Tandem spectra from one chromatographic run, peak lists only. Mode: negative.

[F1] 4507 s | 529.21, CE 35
(175.05,46);(175.94,28);(246.02,18);(296.09,14);(309.19,7);(331.23,13);(351.21,16);(381.23,13)
(395.30,100);(409.06,10);(441.45,24);(443.15,24);(483.07,9);(485.51,8);(493.30,12);(511.35,17)
(514.60,18);(529.21,8)

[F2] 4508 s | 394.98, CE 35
(331.04,100)

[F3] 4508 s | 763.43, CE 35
(569.61,100);(613.48,73)

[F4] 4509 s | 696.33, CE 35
(254.15,9);(272.12,14);(288.15,6);(306.05,100);(307.19,41);(679.49,5)

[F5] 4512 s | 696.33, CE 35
(254.16,11);(272.11,7);(288.08,4);(306.12,100);(678.51,5)

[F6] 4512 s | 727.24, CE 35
(311.32,5);(341.27,9);(351.26,6);(353.20,11);(357.36,4);(369.26,4);(371.05,5);(395.17,14)
(409.09,5);(457.18,8);(501.24,91);(515.35,8);(519.31,26);(533.31,19);(537.43,14);(551.33,100)
(683.44,14);(709.23,14)

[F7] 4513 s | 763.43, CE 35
(569.51,100);(613.43,77)

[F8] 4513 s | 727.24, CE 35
(339.17,7);(353.25,7);(371.20,6);(395.24,16);(409.23,8);(457.30,6);(501.22,76);(502.28,26)
(515.36,7);(519.34,21);(533.22,9);(534.27,7);(537.12,10);(551.29,100);(552.28,20);(683.18,12)
(709.37,8);(710.39,6)

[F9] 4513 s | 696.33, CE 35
(254.07,20);(254.92,4);(272.21,12);(273.08,6);(306.05,100);(307.10,31);(653.59,6);(679.13,4)

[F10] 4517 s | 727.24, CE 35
(339.12,4);(341.17,9);(353.22,15);(355.27,4);(371.11,11);(395.28,14);(409.23,11);(457.40,6)
(501.26,78);(503.36,5);(515.20,15);(519.24,23);(533.31,18);(537.29,11);(551.23,100);(683.31,15)
(709.37,8)

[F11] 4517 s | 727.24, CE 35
(341.12,13);(353.22,16);(370.95,10);(395.30,23);(489.22,11);(501.21,90);(502.23,23);(503.39,8)
(515.28,7);(519.29,24);(520.35,8);(533.30,14);(537.32,11);(551.23,100);(552.37,24);(683.33,14)
(684.28,6);(709.28,12)

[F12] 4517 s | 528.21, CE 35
(165.05,11);(174.95,100);(181.20,10);(192.01,12);(253.95,19);(289.38,13);(318.18,13);(329.42,15)
(373.43,16);(382.28,14);(408.63,16);(432.28,40);(482.55,14);(483.23,11);(495.93,23);(509.48,27)
(510.53,22);(511.64,13)

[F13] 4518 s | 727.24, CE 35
(341.24,14);(353.13,11);(354.17,10);(395.29,11);(396.29,18);(501.24,48);(502.19,100);(503.25,17)
(516.22,14);(519.25,16);(520.29,20);(534.25,17);(538.34,16);(551.31,41);(552.24,92);(553.23,16)
(684.35,18);(710.29,25)

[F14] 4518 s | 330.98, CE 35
(180.86,29);(201.15,7);(285.06,14);(301.19,5);(310.85,4);(313.30,100);(331.10,8)

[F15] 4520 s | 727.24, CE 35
(339.20,7);(341.23,9);(353.19,11);(371.11,12);(395.27,29);(409.18,9);(457.36,11);(489.28,7)
(501.30,96);(503.33,6);(515.28,14);(519.30,24);(533.39,15);(537.37,11);(551.23,100);(683.30,14)
(709.34,13)

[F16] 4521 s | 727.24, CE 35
(340.19,9);(353.09,8);(371.23,13);(395.25,18);(409.29,8);(457.24,7);(489.27,7);(501.24,96)
(502.29,28);(515.30,17);(519.23,19);(520.28,9);(533.34,13);(537.30,11);(551.25,100);(552.37,29)
(683.34,14);(709.24,20)

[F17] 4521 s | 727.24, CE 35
(342.13,9);(395.19,8);(396.20,10);(490.22,8);(501.26,46);(502.23,100);(503.24,14);(516.00,13)
(519.45,11);(520.40,18);(534.31,13);(538.27,13);(551.29,36);(552.30,95);(553.37,24);(684.25,15)
(685.39,9);(710.27,15)

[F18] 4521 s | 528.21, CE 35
(175.07,14);(228.07,27);(243.97,24);(274.90,100);(291.23,34);(397.40,28);(398.42,19);(409.22,29)
(443.11,18);(466.51,16);(484.69,24);(490.32,38);(499.10,14);(500.28,18);(509.34,74);(510.56,18)
(512.12,18);(513.12,99)

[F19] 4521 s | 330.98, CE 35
(180.99,13);(235.12,5);(284.93,8);(287.17,5);(313.32,100)

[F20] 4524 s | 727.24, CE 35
(341.16,11);(353.44,9);(371.28,9);(395.14,10);(396.15,11);(501.37,34);(502.23,82);(503.20,19)
(516.26,9);(519.34,11);(520.22,19);(534.29,13);(538.41,9);(551.26,37);(552.25,100);(553.40,22)
(684.33,19);(710.30,17)

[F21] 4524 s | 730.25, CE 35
(459.42,12);(491.25,12);(502.29,62);(503.33,100);(504.37,56);(517.32,16);(520.46,10);(521.36,17)
(522.39,20);(536.24,15);(538.36,12);(539.15,23);(551.23,13);(552.20,31);(553.31,91);(554.31,84)
(686.33,17);(712.21,14)

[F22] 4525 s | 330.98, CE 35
(118.89,5);(181.03,5);(235.18,4);(251.41,4);(269.33,4);(313.27,100);(315.44,13)

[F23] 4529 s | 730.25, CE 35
(341.24,23);(353.15,23);(398.26,28);(501.48,17);(502.44,68);(503.43,81);(504.40,63);(505.17,21)
(521.21,21);(522.27,18);(535.31,21);(539.21,19);(551.24,16);(552.57,46);(553.31,73);(554.42,100)
(686.36,23);(712.34,45)

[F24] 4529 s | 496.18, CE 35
(174.99,100);(301.12,4);(373.10,5);(415.13,5);(458.32,4);(460.19,7)

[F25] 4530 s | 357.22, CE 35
(231.18,10);(232.21,17);(274.25,24);(276.34,16);(286.25,19);(288.36,5);(298.22,20);(314.25,100)
(330.26,13);(339.27,18)

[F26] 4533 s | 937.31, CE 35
(341.31,7);(367.20,9);(381.26,5);(461.33,13);(475.26,5);(487.14,5);(505.20,10);(515.19,10)
(609.34,11);(625.29,100);(635.35,17);(653.15,11);(679.36,34);(771.31,6);(773.27,70);(799.20,27)
(817.21,88)

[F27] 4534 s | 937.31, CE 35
(341.14,10);(367.28,10);(461.27,13);(505.22,8);(515.22,11);(609.37,9);(625.25,100);(626.29,47)
(635.31,18);(653.24,8);(679.27,44);(680.35,20);(773.25,73);(774.38,39);(799.30,24);(800.35,13)
(817.22,91);(818.35,45)

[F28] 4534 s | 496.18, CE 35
(174.98,100);(271.32,6);(321.19,4);(329.16,19);(372.94,5);(451.54,4);(458.28,8);(460.03,5)
(478.68,4);(481.31,5)

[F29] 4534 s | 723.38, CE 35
(397.27,9);(677.28,100)

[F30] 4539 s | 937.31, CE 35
(341.27,7);(367.20,9);(381.23,5);(461.24,13);(475.39,5);(505.27,7);(515.28,8);(609.27,13)
(625.29,100);(635.33,17);(639.40,9);(653.26,10);(679.32,43);(745.33,5);(771.35,7);(773.29,70)
(799.31,18);(817.27,83)

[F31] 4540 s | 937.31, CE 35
(367.22,8);(461.21,12);(475.35,7);(505.22,12);(609.35,12);(625.31,100);(626.37,34);(635.36,18)
(653.28,7);(679.28,39);(680.38,15);(771.36,8);(773.37,60);(774.36,28);(799.28,23);(800.34,12)
(817.25,83);(818.26,33)

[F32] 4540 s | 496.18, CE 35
(175.02,100);(315.13,4);(329.63,5);(433.00,5);(451.28,7);(458.42,5);(478.48,8)

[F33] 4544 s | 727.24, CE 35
(323.26,5);(341.26,8);(353.20,9);(371.24,11);(395.31,13);(409.33,6);(457.41,8);(501.31,73)
(503.36,6);(515.30,7);(519.27,21);(533.22,14);(537.32,9);(551.28,100);(678.25,4);(680.19,50)
(683.39,15);(709.28,13)

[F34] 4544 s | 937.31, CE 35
(341.17,8);(367.20,12);(461.21,12);(475.25,8);(489.24,7);(505.07,9);(609.40,13);(623.46,8)
(624.72,28);(625.39,93);(635.34,15);(639.12,6);(653.18,10);(679.26,45);(771.40,10);(773.35,82)
(799.32,21);(817.17,100)

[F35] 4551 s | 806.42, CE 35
(397.27,40);(563.55,5);(677.22,100);(687.41,4);(716.12,5);(759.48,17);(760.49,10);(761.44,5)
(762.47,7);(770.72,4)

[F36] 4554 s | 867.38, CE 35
(301.56,49);(329.35,74);(357.14,40);(433.23,80);(465.42,39);(521.26,31);(562.53,49);(627.49,36)
(703.48,65);(749.86,43);(789.03,46);(808.69,32);(819.87,58);(823.64,82);(834.18,49);(839.71,58)
(849.52,100);(858.38,53)

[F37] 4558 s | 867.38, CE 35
(303.23,52);(317.42,39);(325.34,39);(387.09,52);(389.30,68);(433.17,100);(477.30,68);(495.35,40)
(547.22,51);(548.37,53);(593.64,38);(713.43,90);(715.43,35);(721.52,59);(747.73,84);(807.49,45)
(823.17,35);(849.69,42)

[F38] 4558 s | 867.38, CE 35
(372.94,30);(406.51,100);(415.17,47);(432.74,79);(481.47,37);(577.27,36);(579.29,34);(583.07,56)
(626.50,49);(669.75,34);(695.30,37);(715.90,36);(727.76,48);(731.70,32);(749.49,44);(807.15,39)
(849.35,94);(850.95,29)

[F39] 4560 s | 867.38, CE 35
(242.22,36);(329.50,39);(371.11,52);(393.12,42);(433.22,77);(477.51,31);(487.80,75);(528.99,34)
(551.31,73);(705.67,56);(707.71,52);(727.56,45);(747.43,38);(748.05,35);(751.79,46);(805.33,39)
(807.36,34);(849.61,100)

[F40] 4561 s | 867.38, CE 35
(311.35,17);(323.47,14);(334.31,15);(387.11,20);(421.33,15);(433.12,100);(483.34,15);(517.79,20)
(550.33,24);(591.44,15);(608.82,37);(691.34,23);(749.63,48);(789.45,16);(807.62,23);(823.42,28)
(839.46,17);(849.42,55)

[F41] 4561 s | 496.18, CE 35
(175.01,100);(289.20,5);(329.34,4)

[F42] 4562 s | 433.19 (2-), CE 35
(158.95,50);(185.01,56);(261.19,53);(289.27,29);(311.29,35);(315.16,28);(317.26,100);(327.28,25)
(329.17,56);(353.40,22);(361.08,25);(371.27,50);(373.17,22);(389.32,85);(403.31,32);(405.24,22)
(415.30,83);(418.30,19)

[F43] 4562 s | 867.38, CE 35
(254.08,18);(375.25,29);(430.95,23);(467.28,8);(571.61,20);(600.61,13);(603.00,100);(665.71,59)
(723.35,9);(749.45,73);(773.86,44);(789.67,20);(840.06,50);(851.56,34)

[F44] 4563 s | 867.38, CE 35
(248.99,12);(329.25,15);(357.43,14);(387.26,13);(405.30,18);(433.05,100);(433.91,11);(501.38,16)
(591.60,12);(609.21,25);(627.24,14);(673.59,17);(691.77,27);(749.63,15);(761.64,11);(763.54,11)
(849.36,50);(850.44,27)

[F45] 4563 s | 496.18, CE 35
(175.07,100);(329.36,6);(373.16,7);(433.02,7)

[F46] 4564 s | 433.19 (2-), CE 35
(156.93,17);(159.05,89);(185.10,32);(261.18,20);(315.14,15);(317.31,100);(327.24,25);(329.19,57)
(341.41,28);(343.27,28);(355.45,17);(357.28,17);(371.34,42);(373.20,33);(375.43,18);(389.21,53)
(403.23,35);(415.26,74)

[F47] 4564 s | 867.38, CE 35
(405.40,39);(434.84,19);(590.55,45);(611.32,10);(707.34,15);(774.75,14);(779.56,100);(794.88,95)
(824.27,31);(825.27,26);(833.37,53);(847.60,21);(851.72,39)

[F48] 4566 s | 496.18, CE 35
(175.03,100);(289.21,10);(329.27,5);(371.21,5);(433.05,4)

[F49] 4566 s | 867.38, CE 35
(391.55,31);(408.47,100);(479.32,8);(488.31,90);(538.34,19);(545.63,99);(549.40,29);(651.98,78)
(677.44,45);(851.53,85)

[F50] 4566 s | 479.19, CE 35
(173.07,6);(175.00,100);(175.89,20);(279.07,11);(316.47,5);(431.36,5);(433.29,41);(434.21,18)
(440.11,4);(452.56,6);(457.69,6)

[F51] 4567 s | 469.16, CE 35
(174.95,100)

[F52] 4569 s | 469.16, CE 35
(174.96,100)

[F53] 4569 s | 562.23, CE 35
(174.95,100);(269.19,5);(329.29,11);(341.49,5);(373.08,7)

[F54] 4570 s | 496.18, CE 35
(174.97,100);(176.07,5);(289.19,4);(329.28,7);(373.17,8);(433.11,6)

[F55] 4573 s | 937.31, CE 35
(461.26,13);(581.25,5);(611.39,6);(623.35,7);(625.37,100);(639.36,7);(653.13,6);(679.25,16)
(745.28,17);(773.34,30);(817.21,53)

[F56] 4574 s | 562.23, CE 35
(174.97,100);(269.26,10);(289.25,7);(329.23,10);(373.15,4);(431.42,6);(433.02,5);(523.14,6)
(544.37,5)

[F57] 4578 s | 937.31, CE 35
(461.29,13);(609.40,5);(611.29,6);(623.30,8);(625.29,100);(639.25,4);(653.13,7);(679.36,14)
(745.26,17);(773.35,30);(817.16,49)

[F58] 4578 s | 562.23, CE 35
(175.03,100);(268.94,9);(329.03,9);(433.33,9);(510.41,7);(543.54,4)

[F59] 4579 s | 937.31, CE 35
(461.20,12);(609.24,6);(611.36,4);(623.37,7);(625.26,100);(626.29,37);(639.26,6);(653.11,8)
(679.33,15);(680.24,5);(745.36,15);(746.33,7);(773.23,32);(774.31,14);(799.37,5);(817.22,56)
(818.18,21)

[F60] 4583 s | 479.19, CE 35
(175.10,100);(289.33,7);(373.18,6);(432.54,21);(433.28,13)

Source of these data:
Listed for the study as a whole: Petroselinum crispum, blank sample
Acquired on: LTQ-FT (Thermo Fisher Scientific)
Sample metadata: cultivar: Paramount; tissue: root; treatment: cultivation shelf grown
Dataset: LC-MS analysis of parsley
